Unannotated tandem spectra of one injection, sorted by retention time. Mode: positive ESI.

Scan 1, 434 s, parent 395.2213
top, above 70% of base peak: 367.1966 / 349.1917
high, 30-70%: 331.1801
mid, 10-30%: 174.9910 / 191.0229 / 116.9843 / 140.9833 / 333.1733 / 173.0112 / 170.9977 / 369.1946 / 184.9913 / 145.0172 / 130.9990 / 351.1869 / 157.0202 / 187.0308 / 368.2020 / 147.0126 / 158.9988 / 132.9944 / 176.9852 / 167.0366 / 229.0636
low, below 10%: 155.0350 / 156.9818 / 186.9814 / 370.2017 / 128.9856 / 112.9910 / 315.1583 / 371.1540 / 259.0863 / 393.2257 / 203.0199 / 181.0505

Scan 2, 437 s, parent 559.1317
top, above 70% of base peak: 559.1326
mid, 10-30%: 373.1075
low, below 10%: 358.0822 / 301.0669 / 357.0734 / 359.0608 / 355.0703 / 374.0998 / 207.1403 / 557.4048 / 271.1301 / 92.0600 / 80.9440 / 210.0313 / 270.9768 / 455.0750 / 184.1199 / 295.0766 / 528.3754 / 169.0885 / 302.0605 / 557.3008 / 181.0837 / 321.2446 / 285.0548 / 95.0859 / 105.0718 / 135.0813 / 143.1154 / 248.0192 / 268.9963 / 291.9450 / 300.0631 / 372.0966 / 151.1076 / 225.0407

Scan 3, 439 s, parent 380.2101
top, above 70% of base peak: 339.1836
high, 30-70%: 357.1933 / 189.0078 / 140.9862
mid, 10-30%: 185.0110 / 170.9960 / 184.9854 / 167.0370 / 130.9991 / 359.1905 / 171.0326 / 145.0171 / 213.0444 / 340.1772 / 199.0290 / 337.1675 / 229.0489 / 166.9999 / 239.1160 / 191.0067 / 360.1903 / 341.1824 / 174.9962 / 209.0831 / 129.9875 / 199.0058
low, below 10%: 203.0237 / 157.0193 / 257.0999 / 241.0651 / 165.0108 / 196.9891 / 200.9968 / 153.0252 / 182.0576 / 295.1189

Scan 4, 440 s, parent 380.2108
top, above 70% of base peak: 357.1921 / 189.0086 / 339.1831
high, 30-70%: 174.9906 / 170.9965 / 358.2015 / 143.0000
mid, 10-30%: 203.0209 / 359.1926 / 181.0527 / 337.1727 / 285.1158 / 140.9902 / 217.0374 / 199.0289 / 128.9849 / 213.0356 / 241.0760 / 185.0110 / 118.9794 / 167.0353 / 154.9961 / 165.0209 / 223.1022 / 157.0186 / 155.0147 / 326.7966 / 209.0802 / 283.1220 / 360.1941 / 124.9930 / 153.0245 / 150.9838 / 245.0772 / 380.2095 / 167.0135

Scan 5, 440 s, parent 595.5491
top, above 70% of base peak: 595.5525
mid, 10-30%: 77.0062 / 99.0629
low, below 10%: 135.0847 / 311.2995 / 93.0695 / 128.9127 / 95.0858 / 174.9941 / 496.3262 / 341.2507 / 233.1257 / 95.0150 / 101.0580 / 578.5485 / 121.0698 / 310.3225 / 371.1101 / 141.1653 / 209.1296 / 319.1971 / 571.1826 / 154.8605 / 536.5224 / 577.6511 / 309.1465 / 178.8871 / 468.7195 / 578.9628 / 250.2557 / 410.2285 / 443.4252 / 93.0373 / 420.1950 / 463.3185 / 111.1150

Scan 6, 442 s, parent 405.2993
top, above 70% of base peak: 405.2990
mid, 10-30%: 303.2331 / 293.0936
low, below 10%: 403.1961 / 163.0755 / 195.0983 / 365.1838 / 293.8947 / 102.9398 / 105.0361 / 144.0891 / 170.9762 / 274.1134 / 79.9211 / 167.1422 / 95.0132 / 189.0038 / 339.2310 / 268.8192 / 383.1953 / 306.2787 / 326.0564 / 361.3437

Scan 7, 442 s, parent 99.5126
top, above 70% of base peak: 97.0103
high, 30-70%: 88.0043
mid, 10-30%: 98.0073 / 87.9364
low, below 10%: 96.0121 / 78.9979 / 89.0037

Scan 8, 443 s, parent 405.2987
top, above 70% of base peak: 405.3006
mid, 10-30%: 253.9095 / 265.0590 / 223.0428 / 139.0007 / 303.2247 / 346.8387 / 327.0632 / 97.0656 / 233.0615 / 279.1146 / 302.0719 / 174.9904 / 195.9857 / 259.0973 / 332.0135 / 264.0406
low, below 10%: 177.1667 / 403.1051 / 403.1342 / 360.3233 / 123.0805 / 142.9810 / 140.1176 / 169.0885 / 281.9463 / 372.9618 / 125.0422 / 163.0680 / 403.2046 / 237.1140 / 238.0263 / 318.2192 / 402.9686

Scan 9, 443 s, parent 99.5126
top, above 70% of base peak: 97.0092 / 88.0041
high, 30-70%: 98.0079 / 79.0003
mid, 10-30%: 89.0020
low, below 10%: 84.9456 / 79.9969

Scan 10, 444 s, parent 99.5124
top, above 70% of base peak: 97.0090 / 98.0072
high, 30-70%: 88.0055 / 78.9992
low, below 10%: 84.9440 / 87.9831 / 88.9995

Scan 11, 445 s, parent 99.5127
top, above 70% of base peak: 97.0105
high, 30-70%: 88.0064
mid, 10-30%: 98.0062 / 89.0011 / 78.9988
low, below 10%: 79.9956 / 88.9175 / 97.9210

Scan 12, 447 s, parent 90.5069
top, above 70% of base peak: 88.0029 / 88.0229
high, 30-70%: 78.9991
mid, 10-30%: 89.0014

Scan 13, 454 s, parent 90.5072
top, above 70% of base peak: 88.0042
high, 30-70%: 88.4970 / 88.3496 / 81.7371

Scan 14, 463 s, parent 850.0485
top, above 70% of base peak: 808.0049
mid, 10-30%: 245.9361 / 675.9805 / 655.9775 / 850.0534 / 228.9102 / 695.9590 / 231.0551 / 513.1804 / 270.9282
low, below 10%: 151.9895 / 543.9587 / 232.9256 / 109.0642 / 256.9633 / 317.9465 / 482.9898 / 532.3609 / 157.1037 / 158.9984 / 228.0047 / 461.3637 / 563.8884 / 619.2533 / 235.9701 / 253.1230 / 552.7098 / 206.9111 / 689.4843 / 808.9991 / 234.0632 / 507.3749 / 543.2755 / 685.4388 / 129.0560 / 236.9626

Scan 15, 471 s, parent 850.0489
top, above 70% of base peak: 808.0052
mid, 10-30%: 850.0421 / 809.0081 / 228.9102 / 655.9891 / 268.1284 / 431.9456 / 245.9403 / 675.9860
low, below 10%: 158.9879 / 149.9507 / 161.0804 / 329.9795 / 471.9627 / 199.1151 / 564.9779 / 656.9619 / 213.8675 / 254.9706 / 293.1009 / 297.2518 / 846.4202 / 166.0290 / 184.9610 / 211.1203 / 294.2526 / 338.1033 / 339.9400 / 528.4877 / 310.9048 / 337.2357 / 478.3286 / 847.6092 / 289.0038 / 326.1345 / 360.2692

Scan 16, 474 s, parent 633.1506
top, above 70% of base peak: 633.1517
mid, 10-30%: 225.0608
low, below 10%: 264.2729 / 223.0600 / 299.0648 / 373.1000 / 356.0776 / 357.0687 / 371.1055 / 371.8158 / 301.0695 / 358.0783 / 355.0691 / 226.0411 / 372.0974 / 298.0858 / 374.0799 / 375.1018 / 631.3569 / 75.0446 / 92.0566 / 210.0385 / 79.0524 / 201.9730 / 549.6638 / 606.4886 / 227.0441 / 121.0685 / 189.1132 / 224.0615 / 240.9510 / 116.0771 / 325.9901 / 194.9946 / 207.0309 / 287.0207

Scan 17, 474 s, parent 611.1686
top, above 70% of base peak: 355.0714
high, 30-70%: 371.1045 / 609.3624 / 225.0423 / 285.0117 / 223.0669 / 207.0331
mid, 10-30%: 356.0743 / 299.0668 / 267.0011 / 372.1140 / 248.9893 / 226.0453 / 250.9678 / 359.0273 / 358.0703 / 324.9868 / 357.0613 / 91.0581 / 297.0855 / 445.1181 / 373.0915 / 286.0096 / 190.9998 / 227.0213 / 283.0323
low, below 10%: 431.0889 / 276.8557 / 332.0998 / 430.1025 / 271.1151 / 191.9766 / 429.0872 / 165.9494 / 221.0896 / 360.1709

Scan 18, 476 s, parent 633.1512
top, above 70% of base peak: 633.1534
mid, 10-30%: 373.1014 / 287.0187 / 375.0909 / 189.1656
low, below 10%: 301.0594 / 431.0891 / 268.9926 / 299.0733 / 357.0725 / 207.0312 / 356.0684 / 418.2240 / 372.1055 / 225.0458 / 448.1074 / 630.5436 / 286.0163 / 362.0498 / 495.5083 / 631.3801 / 251.9832 / 299.1491 / 446.1177 / 319.2007 / 344.9973 / 170.0264 / 221.1031 / 494.5117 / 91.0534 / 129.0570 / 202.0770 / 278.9788 / 387.2666 / 163.1384 / 239.1000

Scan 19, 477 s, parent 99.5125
top, above 70% of base peak: 97.0105
mid, 10-30%: 88.0033 / 98.0061
low, below 10%: 84.0005 / 84.9475 / 89.0023 / 90.0001

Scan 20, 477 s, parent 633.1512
top, above 70% of base peak: 633.1536
high, 30-70%: 357.0742 / 209.0305
mid, 10-30%: 207.0188 / 495.5046 / 303.1252 / 294.9022 / 401.3065 / 494.5147 / 323.2729 / 231.0198 / 397.3725 / 123.0434 / 322.1345 / 274.0716 / 135.1177 / 153.0915 / 170.0077 / 225.0384 / 237.8864 / 245.0349 / 338.2743 / 341.1917 / 351.7303 / 523.6912 / 197.0754 / 228.1825 / 291.2238 / 107.0869 / 268.9961 / 631.4926 / 133.1053 / 189.0061 / 283.0379 / 287.0059 / 410.9096

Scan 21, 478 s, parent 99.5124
top, above 70% of base peak: 88.0042 / 97.0096
high, 30-70%: 78.9980 / 98.0085
mid, 10-30%: 79.9963 / 94.0080 / 89.0027 / 97.1270
low, below 10%: 84.9483

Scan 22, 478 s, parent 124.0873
top, above 70% of base peak: 124.0871
mid, 10-30%: 116.9717

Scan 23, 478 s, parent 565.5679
top, above 70% of base peak: 310.3130 / 565.5720 / 282.2788
high, 30-70%: 327.3379 / 299.3063 / 281.2926 / 309.3260
mid, 10-30%: 311.3187 / 337.1054 / 300.3150
low, below 10%: 328.3521 / 306.8798 / 267.1489 / 143.1099 / 200.0722 / 283.2886 / 477.2771 / 525.4073 / 205.0055 / 282.2424 / 544.4883 / 248.2432 / 398.1641 / 498.9060 / 534.6375 / 141.0850 / 329.3367 / 281.1499 / 500.6808 / 267.0017 / 133.0860 / 247.0172 / 464.2819 / 299.8801 / 379.1746 / 195.1349

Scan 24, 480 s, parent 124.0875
top, above 70% of base peak: 124.0875
low, below 10%: 80.0497

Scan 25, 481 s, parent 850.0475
top, above 70% of base peak: 808.0005
mid, 10-30%: 809.0188 / 227.9285 / 228.9185 / 543.9644 / 655.9667 / 267.0225 / 269.9441 / 471.2331 / 675.9960
low, below 10%: 444.2439 / 124.0821 / 119.0887 / 371.0948 / 247.1382 / 209.9149 / 323.2117 / 431.9457 / 564.9683 / 619.4593 / 535.9865 / 194.0017 / 204.9711 / 583.9620 / 788.0173 / 265.2306 / 164.9606 / 538.3185 / 286.2569 / 295.9400 / 372.9864 / 552.5448 / 131.9238 / 355.9551 / 121.0613 / 132.9646

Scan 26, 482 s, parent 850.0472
top, above 70% of base peak: 808.0052
high, 30-70%: 809.0160
mid, 10-30%: 675.9675 / 227.9263 / 246.9227 / 431.9478 / 563.9510
low, below 10%: 121.1025 / 194.9985 / 288.7772 / 583.9625 / 83.0458 / 648.5413 / 282.9865 / 694.0006 / 351.2387 / 403.6779 / 658.7488 / 136.0087 / 618.7218 / 190.8992 / 233.9030 / 301.0535 / 320.9254 / 388.9198 / 745.5113 / 366.1264 / 111.9763 / 785.7551 / 309.9450 / 528.4920 / 807.9294 / 813.5980 / 284.2667 / 311.1836 / 689.3071

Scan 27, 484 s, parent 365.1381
top, above 70% of base peak: 365.1384
mid, 10-30%: 85.1004
low, below 10%: 323.9906 / 141.9985 / 293.2851 / 111.1171 / 254.0146 / 329.8782 / 257.0640 / 215.0552 / 267.2718 / 172.1125 / 194.0901 / 137.1240 / 139.9548 / 311.1301 / 313.0414 / 163.0277 / 321.9028 / 176.9808 / 253.0394 / 283.0529 / 121.1034

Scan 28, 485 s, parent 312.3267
top, above 70% of base peak: 312.3266
high, 30-70%: 149.0589
mid, 10-30%: 255.2504 / 255.1597 / 157.9313 / 195.1326 / 123.0836 / 235.0308 / 271.0729 / 111.1179 / 253.1122 / 291.1191 / 150.0641 / 140.9823 / 258.8641 / 101.0589 / 171.9792 / 179.0680 / 271.1721 / 272.9654
low, below 10%: 202.8709 / 253.0904 / 304.8844

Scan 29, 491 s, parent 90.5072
top, above 70% of base peak: 78.9982 / 89.0001

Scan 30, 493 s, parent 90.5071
top, above 70% of base peak: 88.0051
mid, 10-30%: 75.9331

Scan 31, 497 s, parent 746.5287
top, above 70% of base peak: 186.1249 / 157.1037 / 175.1387 / 447.2921
high, 30-70%: 389.2463 / 233.1778 / 117.0906 / 505.3351 / 101.0939 / 99.0790 / 621.4174 / 737.5038 / 115.0767 / 206.1430 / 81.0293
mid, 10-30%: 679.4673 / 159.1402 / 331.2112 / 215.1441 / 563.3865 / 448.3031 / 87.0453 / 619.3975 / 680.4578 / 244.1633 / 489.3434 / 743.4565 / 313.1982 / 738.5319 / 564.3727 / 677.4509 / 367.2702 / 153.1058 / 109.0687 / 746.5367 / 441.2388

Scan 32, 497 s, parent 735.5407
top, above 70% of base peak: 108.0855
high, 30-70%: 117.0911 / 175.1353 / 572.5231 / 166.1277 / 137.1066 / 115.0754 / 99.0809 / 233.1781 / 554.5225
mid, 10-30%: 573.5345 / 190.9061 / 118.0940 / 367.2703 / 87.0407 / 163.0758 / 234.1773 / 300.2880 / 283.2909 / 278.8871
low, below 10%: 292.2236 / 601.4522 / 286.8153 / 123.0423 / 209.1497 / 574.5446 / 337.1092 / 732.3906 / 204.1512 / 158.9792 / 209.1196 / 231.1110 / 232.1591 / 118.8751 / 157.1184 / 464.1796

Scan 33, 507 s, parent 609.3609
top, above 70% of base peak: 609.3660
mid, 10-30%: 285.0111 / 158.8680 / 139.0412 / 189.0590 / 247.2414
low, below 10%: 563.3619 / 341.0162 / 415.7578 / 497.2537 / 151.9375 / 160.9762 / 114.0695 / 172.1113 / 423.0203 / 133.0650 / 214.0776 / 484.8199 / 420.1241 / 522.4419 / 535.2539 / 161.1360 / 448.8551 / 83.0220 / 223.0936 / 376.9123 / 95.0413 / 132.9682 / 607.3774 / 267.0015 / 467.2511 / 235.2060 / 340.0743 / 265.2554 / 287.0533 / 310.1614

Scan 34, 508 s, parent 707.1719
top, above 70% of base peak: 707.1696
low, below 10%: 297.0843 / 225.0631 / 268.9781 / 299.0711 / 225.0375 / 447.1250 / 285.0166 / 358.0686 / 255.1225 / 446.1393 / 205.1498 / 107.0812 / 371.1020 / 575.9733 / 149.0632 / 356.7061 / 549.3508 / 131.0899 / 449.1248 / 212.0712 / 365.1229 / 115.9570 / 226.0644 / 266.9916 / 366.3072 / 142.9803 / 286.0011 / 356.0797 / 373.0948 / 665.3497 / 97.0626 / 123.0012 / 361.1791 / 133.0131 / 282.0606

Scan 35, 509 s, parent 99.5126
top, above 70% of base peak: 97.0094
mid, 10-30%: 88.0040
low, below 10%: 92.9475 / 75.9447

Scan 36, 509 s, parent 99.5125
top, above 70% of base peak: 97.0102
high, 30-70%: 88.0043
mid, 10-30%: 89.0027 / 98.0112
low, below 10%: 79.9961 / 93.0022 / 78.9970 / 80.9392 / 75.9477

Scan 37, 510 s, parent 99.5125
top, above 70% of base peak: 97.0092
high, 30-70%: 88.0047
mid, 10-30%: 98.0075 / 89.0050 / 78.9996
low, below 10%: 94.9459 / 86.9390 / 96.8969

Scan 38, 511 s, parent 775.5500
top, above 70% of base peak: 117.0903 / 81.0306 / 186.1264 / 389.2508
high, 30-70%: 157.1059 / 99.0814 / 563.3762 / 447.2932 / 693.9935 / 621.4200 / 175.1355 / 679.4644
mid, 10-30%: 215.1476 / 291.2190 / 233.1768 / 159.1377 / 622.4261 / 115.0755 / 505.3347 / 101.0991 / 506.3384 / 735.4865 / 387.2443 / 234.1805 / 390.2557 / 738.5080 / 100.0831 / 313.2000 / 108.0842 / 197.1195 / 737.5280 / 206.1404 / 564.3807 / 487.3146 / 561.3609 / 87.0455

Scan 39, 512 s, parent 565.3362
top, above 70% of base peak: 565.3351
high, 30-70%: 282.2785
mid, 10-30%: 310.3105 / 283.2902 / 95.0888 / 300.3135 / 299.2900 / 327.3357 / 297.2857 / 309.3325
low, below 10%: 311.1562 / 155.0358 / 213.0147 / 388.7262 / 125.1298 / 273.9860 / 115.0788 / 177.1474 / 210.0281 / 293.2963 / 152.1528 / 83.0840 / 139.0336 / 147.9996 / 503.3751 / 447.1683 / 201.0151 / 206.0350 / 281.0534 / 281.2939 / 489.4283 / 315.1570 / 436.9700 / 119.0831 / 122.0643 / 194.1510

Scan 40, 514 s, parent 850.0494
top, above 70% of base peak: 808.0018
mid, 10-30%: 675.9768 / 808.9982 / 175.1309 / 431.9582 / 227.9327
low, below 10%: 375.2202 / 850.0421 / 623.4268 / 145.0730 / 419.3436 / 184.1135 / 225.9315 / 285.1306 / 411.9432 / 243.9431 / 360.9323 / 655.9834 / 809.9977 / 150.9347 / 563.9706 / 302.9377 / 245.9554 / 283.2655 / 487.3861 / 548.2913 / 174.9439 / 225.0193 / 236.9661 / 255.1249 / 466.6854 / 386.9720 / 453.3298 / 297.1984 / 553.2863 / 99.0787

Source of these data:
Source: Homo sapiens
MS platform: maXis
Extract: 90% ethanol
Cesarean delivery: Yes
Treatment: antibiotic use: Never
Clinical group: rotavirus vaccine responder
Material: stool
Study: CMI - UVA Fecal Metabolomics Rotavirus Dataset
MassIVE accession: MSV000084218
